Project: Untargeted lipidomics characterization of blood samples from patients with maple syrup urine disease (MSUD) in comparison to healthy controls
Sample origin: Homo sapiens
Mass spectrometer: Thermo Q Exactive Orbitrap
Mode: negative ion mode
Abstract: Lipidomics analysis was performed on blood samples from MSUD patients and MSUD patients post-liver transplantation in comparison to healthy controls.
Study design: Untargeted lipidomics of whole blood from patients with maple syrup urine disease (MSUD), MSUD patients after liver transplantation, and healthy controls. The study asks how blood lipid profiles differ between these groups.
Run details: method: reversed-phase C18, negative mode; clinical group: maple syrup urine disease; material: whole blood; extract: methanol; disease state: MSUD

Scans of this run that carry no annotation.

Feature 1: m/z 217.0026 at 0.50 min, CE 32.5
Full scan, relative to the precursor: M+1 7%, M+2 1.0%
++++ [over 50%]	59.012
+++ [15 to 50%]	174.992,217.003
++ [4 to 15%]	83.024,134.840,141.020,190.099
+ [up to 4%]	134.907

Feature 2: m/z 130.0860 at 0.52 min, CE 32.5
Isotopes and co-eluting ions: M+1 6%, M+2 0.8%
++++ [over 50%]	130.086
+ [up to 4%]	65.013,88.039

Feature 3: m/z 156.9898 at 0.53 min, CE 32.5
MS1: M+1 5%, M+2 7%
++++ [over 50%]	59.012

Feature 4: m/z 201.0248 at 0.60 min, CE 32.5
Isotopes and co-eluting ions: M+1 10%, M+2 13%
++++ [over 50%]	59.012
+++ [15 to 50%]	201.025
++ [4 to 15%]	157.035,159.014

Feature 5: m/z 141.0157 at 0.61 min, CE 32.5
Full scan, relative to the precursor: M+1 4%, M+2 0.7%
++++ [over 50%]	59.012

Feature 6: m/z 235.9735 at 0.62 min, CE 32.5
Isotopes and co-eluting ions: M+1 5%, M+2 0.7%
++++ [over 50%]	59.012
++ [4 to 15%]	191.982,208.949
+ [up to 4%]	79.056,124.965,212.929

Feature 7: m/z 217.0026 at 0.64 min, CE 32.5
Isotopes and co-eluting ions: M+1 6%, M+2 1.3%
++++ [over 50%]	59.012
+++ [15 to 50%]	174.991,217.002
+ [up to 4%]	107.079,129.937,146.835,156.926

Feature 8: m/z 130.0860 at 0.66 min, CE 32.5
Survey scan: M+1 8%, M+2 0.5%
++++ [over 50%]	130.086
+ [up to 4%]	65.013,88.039,89.013,103.030

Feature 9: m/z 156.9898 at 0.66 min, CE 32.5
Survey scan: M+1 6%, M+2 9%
++++ [over 50%]	59.012
+ [up to 4%]	112.921,130.040

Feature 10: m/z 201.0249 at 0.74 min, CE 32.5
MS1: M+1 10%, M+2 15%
++++ [over 50%]	59.012
+++ [15 to 50%]	201.025
++ [4 to 15%]	157.035
+ [up to 4%]	159.014

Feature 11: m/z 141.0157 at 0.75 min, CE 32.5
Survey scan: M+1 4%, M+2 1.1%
++++ [over 50%]	59.012

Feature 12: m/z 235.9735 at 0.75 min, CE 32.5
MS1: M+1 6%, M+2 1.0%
++++ [over 50%]	59.012
++ [4 to 15%]	191.983
+ [up to 4%]	61.736,127.568,167.244,208.949,229.634

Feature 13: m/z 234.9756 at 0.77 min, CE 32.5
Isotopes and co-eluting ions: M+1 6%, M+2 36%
++++ [over 50%]	59.012
++ [4 to 15%]	207.952
+ [up to 4%]	53.060,84.088,131.972,148.938,175.960,180.956,234.976

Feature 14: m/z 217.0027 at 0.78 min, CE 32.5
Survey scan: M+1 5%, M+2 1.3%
++++ [over 50%]	59.012
+++ [15 to 50%]	174.992,217.002
+ [up to 4%]	71.080

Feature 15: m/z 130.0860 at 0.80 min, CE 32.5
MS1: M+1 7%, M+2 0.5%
++++ [over 50%]	130.086
+ [up to 4%]	58.028,65.013,88.039

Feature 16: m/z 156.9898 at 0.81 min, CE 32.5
++++ [over 50%]	59.012
++ [4 to 15%]	130.040
+ [up to 4%]	57.033,58.028,65.013,75.887,113.071,113.925,114.932,139.075

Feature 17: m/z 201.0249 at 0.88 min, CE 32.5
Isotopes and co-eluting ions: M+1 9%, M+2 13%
++++ [over 50%]	59.012
+++ [15 to 50%]	201.025
++ [4 to 15%]	157.035
+ [up to 4%]	159.014

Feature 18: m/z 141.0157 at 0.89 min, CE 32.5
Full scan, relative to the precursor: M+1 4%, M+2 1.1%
++++ [over 50%]	59.012
+ [up to 4%]	99.005

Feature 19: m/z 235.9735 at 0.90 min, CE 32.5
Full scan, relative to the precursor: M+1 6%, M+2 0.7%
++++ [over 50%]	59.012
++ [4 to 15%]	191.982
+ [up to 4%]	60.016,62.987,80.886,208.949,235.973

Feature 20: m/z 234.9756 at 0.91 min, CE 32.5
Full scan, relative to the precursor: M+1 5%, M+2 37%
++++ [over 50%]	59.012
++ [4 to 15%]	207.952
+ [up to 4%]	175.964,190.985,228.034

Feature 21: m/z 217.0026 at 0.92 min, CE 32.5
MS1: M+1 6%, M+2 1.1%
++++ [over 50%]	59.012
+++ [15 to 50%]	174.992,217.002
+ [up to 4%]	197.052

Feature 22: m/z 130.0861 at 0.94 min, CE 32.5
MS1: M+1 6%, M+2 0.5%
++++ [over 50%]	130.086
+ [up to 4%]	65.013,88.039,90.027,115.115

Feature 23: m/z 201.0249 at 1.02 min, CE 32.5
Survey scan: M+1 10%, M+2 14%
++++ [over 50%]	59.012
+++ [15 to 50%]	201.025
++ [4 to 15%]	157.034,159.013
+ [up to 4%]	87.007

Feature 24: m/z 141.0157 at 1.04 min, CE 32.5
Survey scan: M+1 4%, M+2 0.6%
++++ [over 50%]	59.012

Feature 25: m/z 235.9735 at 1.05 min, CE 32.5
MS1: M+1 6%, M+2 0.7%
++++ [over 50%]	59.012
++ [4 to 15%]	191.983
+ [up to 4%]	60.016,208.950,235.974

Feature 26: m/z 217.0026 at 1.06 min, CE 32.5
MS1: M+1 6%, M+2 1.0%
++++ [over 50%]	59.012
+++ [15 to 50%]	174.992,217.003
+ [up to 4%]	65.882,86.089,210.171

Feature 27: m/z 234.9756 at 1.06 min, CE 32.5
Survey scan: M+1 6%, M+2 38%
++++ [over 50%]	59.012
++ [4 to 15%]	148.937,207.952
+ [up to 4%]	61.952,98.087,191.109

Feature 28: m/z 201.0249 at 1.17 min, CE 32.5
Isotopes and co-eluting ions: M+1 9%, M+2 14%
++++ [over 50%]	59.012
+++ [15 to 50%]	201.025
++ [4 to 15%]	157.034
+ [up to 4%]	159.014

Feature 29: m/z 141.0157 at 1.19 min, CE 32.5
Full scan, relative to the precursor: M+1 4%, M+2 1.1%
++++ [over 50%]	59.012

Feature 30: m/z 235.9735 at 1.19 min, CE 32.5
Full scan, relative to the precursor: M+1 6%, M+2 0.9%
++++ [over 50%]	59.012
++ [4 to 15%]	191.983,208.950
+ [up to 4%]	60.016

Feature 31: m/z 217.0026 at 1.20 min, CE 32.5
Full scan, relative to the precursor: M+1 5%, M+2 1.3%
++++ [over 50%]	59.012
+++ [15 to 50%]	174.991,217.003
+ [up to 4%]	132.980,145.000,204.041

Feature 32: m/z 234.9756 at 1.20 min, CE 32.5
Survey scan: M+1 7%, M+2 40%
++++ [over 50%]	59.012
++ [4 to 15%]	148.938,207.952
+ [up to 4%]	72.893,131.971

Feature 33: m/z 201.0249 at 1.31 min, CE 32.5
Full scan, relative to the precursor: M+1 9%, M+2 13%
++++ [over 50%]	59.012
+++ [15 to 50%]	201.025
++ [4 to 15%]	157.035,159.014
+ [up to 4%]	87.007

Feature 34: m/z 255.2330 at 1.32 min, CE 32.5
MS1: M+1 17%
++++ [over 50%]	255.233
+ [up to 4%]	91.565

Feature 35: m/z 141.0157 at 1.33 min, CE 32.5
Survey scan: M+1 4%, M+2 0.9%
++++ [over 50%]	59.012
+ [up to 4%]	99.005

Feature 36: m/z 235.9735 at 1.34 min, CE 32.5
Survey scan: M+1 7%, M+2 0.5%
++++ [over 50%]	59.012
++ [4 to 15%]	191.983,208.950
+ [up to 4%]	60.016,60.049,70.956,203.141,235.973

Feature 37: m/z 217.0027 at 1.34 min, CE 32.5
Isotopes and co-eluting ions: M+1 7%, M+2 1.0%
++++ [over 50%]	59.012
+++ [15 to 50%]	174.992,217.003
+ [up to 4%]	73.984,86.863

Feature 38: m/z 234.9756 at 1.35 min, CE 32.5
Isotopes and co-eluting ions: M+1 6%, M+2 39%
++++ [over 50%]	59.012
++ [4 to 15%]	207.952
+ [up to 4%]	79.995,148.938,175.963,190.984

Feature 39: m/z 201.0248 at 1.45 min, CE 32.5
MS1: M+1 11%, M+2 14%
++++ [over 50%]	59.012
+++ [15 to 50%]	201.025
++ [4 to 15%]	157.035
+ [up to 4%]	159.014

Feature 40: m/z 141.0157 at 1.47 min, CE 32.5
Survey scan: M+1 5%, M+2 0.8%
++++ [over 50%]	59.012
+ [up to 4%]	99.005

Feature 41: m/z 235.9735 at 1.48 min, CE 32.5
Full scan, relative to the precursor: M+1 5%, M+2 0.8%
++++ [over 50%]	59.012
++ [4 to 15%]	191.983,208.949
+ [up to 4%]	60.016,216.947

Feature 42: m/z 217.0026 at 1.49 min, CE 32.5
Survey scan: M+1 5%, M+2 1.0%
++++ [over 50%]	59.012
+++ [15 to 50%]	174.991,217.003
+ [up to 4%]	65.899,132.980

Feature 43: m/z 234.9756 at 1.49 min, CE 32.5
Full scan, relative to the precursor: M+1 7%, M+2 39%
++++ [over 50%]	59.012
++ [4 to 15%]	207.952
+ [up to 4%]	106.926,131.971,148.938,155.094,190.984,234.975

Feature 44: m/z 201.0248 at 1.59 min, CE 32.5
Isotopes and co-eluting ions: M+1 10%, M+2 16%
++++ [over 50%]	59.012
+++ [15 to 50%]	201.025
++ [4 to 15%]	157.035
+ [up to 4%]	87.007,99.924,159.014

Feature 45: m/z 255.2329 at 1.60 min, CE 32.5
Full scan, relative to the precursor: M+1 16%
++++ [over 50%]	255.233

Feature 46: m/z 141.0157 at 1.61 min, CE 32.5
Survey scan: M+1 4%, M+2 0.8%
++++ [over 50%]	59.012
+ [up to 4%]	99.005

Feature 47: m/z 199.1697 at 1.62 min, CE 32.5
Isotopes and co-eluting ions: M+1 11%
++++ [over 50%]	199.170
+ [up to 4%]	53.808,54.393,62.160,71.085,77.585,87.148,129.395

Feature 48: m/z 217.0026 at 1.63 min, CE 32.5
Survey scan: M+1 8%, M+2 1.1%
++++ [over 50%]	59.012
+++ [15 to 50%]	174.991,217.003
+ [up to 4%]	132.981,146.829,183.845

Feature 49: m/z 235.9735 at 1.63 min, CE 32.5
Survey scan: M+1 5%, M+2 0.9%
++++ [over 50%]	59.012
++ [4 to 15%]	191.983
+ [up to 4%]	60.015,63.902,176.205,208.951,235.972

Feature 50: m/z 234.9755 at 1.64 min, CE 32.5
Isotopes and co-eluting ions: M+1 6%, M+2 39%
++++ [over 50%]	59.012
++ [4 to 15%]	207.952
+ [up to 4%]	89.924,95.894,148.937,149.002,228.261,234.976

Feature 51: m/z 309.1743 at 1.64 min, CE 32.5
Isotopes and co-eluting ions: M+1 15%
++++ [over 50%]	309.175
+++ [15 to 50%]	96.959
+ [up to 4%]	56.064,76.009,245.758

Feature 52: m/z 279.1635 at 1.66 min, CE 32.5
++++ [over 50%]	96.958,279.164
+ [up to 4%]	55.967

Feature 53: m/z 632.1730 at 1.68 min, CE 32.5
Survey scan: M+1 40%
++++ [over 50%]	511.160,602.165
+++ [15 to 50%]	52.963,68.941,74.927,90.987,115.098,337.959,367.748,459.012,463.156,486.830,570.172

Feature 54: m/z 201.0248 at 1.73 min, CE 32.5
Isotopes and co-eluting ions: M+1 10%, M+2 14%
++++ [over 50%]	59.012
+++ [15 to 50%]	201.025
++ [4 to 15%]	157.034
+ [up to 4%]	87.007,159.014

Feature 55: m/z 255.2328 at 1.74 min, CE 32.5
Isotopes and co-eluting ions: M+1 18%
++++ [over 50%]	255.233
+ [up to 4%]	255.192

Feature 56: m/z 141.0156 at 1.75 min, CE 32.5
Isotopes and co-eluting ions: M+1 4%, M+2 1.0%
++++ [over 50%]	59.012
+ [up to 4%]	99.005

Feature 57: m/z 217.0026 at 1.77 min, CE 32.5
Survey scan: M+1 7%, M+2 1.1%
++++ [over 50%]	59.012
+++ [15 to 50%]	174.991,217.002
+ [up to 4%]	53.931,58.005,62.938,80.022,132.980

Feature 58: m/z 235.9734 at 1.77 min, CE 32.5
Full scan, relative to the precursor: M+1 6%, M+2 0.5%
++++ [over 50%]	59.012
++ [4 to 15%]	191.984
+ [up to 4%]	60.016,61.951,83.081,191.848,208.950

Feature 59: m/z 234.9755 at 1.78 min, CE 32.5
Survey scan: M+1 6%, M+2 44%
++++ [over 50%]	59.012
++ [4 to 15%]	207.952
+ [up to 4%]	131.972,157.894,165.005,234.975

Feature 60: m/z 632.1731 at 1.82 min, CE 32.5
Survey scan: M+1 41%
++++ [over 50%]	511.159,602.160
+++ [15 to 50%]	72.052,149.022,408.719,570.174
